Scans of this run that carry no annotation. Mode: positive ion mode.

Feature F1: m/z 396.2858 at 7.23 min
133.088 (18), 177.112 (14), 195.123 (100), 196.126 (30), 396.290 (22)

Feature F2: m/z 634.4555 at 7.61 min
633.454 (100), 633.549 (5), 634.458 (34)

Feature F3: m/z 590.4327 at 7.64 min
337.107 (17), 590.431 (100)

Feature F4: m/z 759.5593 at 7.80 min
514.401 (2), 546.413 (2), 759.560 (100)

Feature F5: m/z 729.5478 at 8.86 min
356.235 (3), 727.581 (6), 729.549 (100)

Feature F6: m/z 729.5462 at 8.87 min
327.219 (5), 729.548 (100)

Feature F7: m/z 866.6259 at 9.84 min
862.667 (22), 863.659 (20), 866.622 (100)

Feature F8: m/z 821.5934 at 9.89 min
133.085 (4), 549.490 (8), 818.640 (4), 819.648 (5), 821.597 (100)

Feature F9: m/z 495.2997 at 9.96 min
415.270 (4), 495.299 (100)

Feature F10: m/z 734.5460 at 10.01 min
184.888 (12), 734.548 (100)

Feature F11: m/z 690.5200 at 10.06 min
689.517 (100), 690.150 (7), 690.520 (44)

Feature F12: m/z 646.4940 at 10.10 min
121.014 (16), 153.004 (17), 171.017 (16), 391.312 (15), 643.503 (14), 643.584 (31), 644.595 (35), 646.495 (100)

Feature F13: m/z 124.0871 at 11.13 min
107.062 (4), 124.087 (100)

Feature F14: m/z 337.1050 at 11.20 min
335.177 (5), 337.104 (100)

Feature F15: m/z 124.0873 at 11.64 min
106.069 (5), 124.087 (100)

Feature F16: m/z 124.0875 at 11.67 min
107.060 (4), 124.087 (100)

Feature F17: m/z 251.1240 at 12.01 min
172.097 (100), 186.117 (9), 194.081 (10)

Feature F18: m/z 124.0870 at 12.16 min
123.090 (28), 124.088 (100)

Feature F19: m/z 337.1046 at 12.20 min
335.187 (5), 337.105 (100)

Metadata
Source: Cyanobacteria
Acquired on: maXis
Title: Cyanobacteria Plate 32 33 34
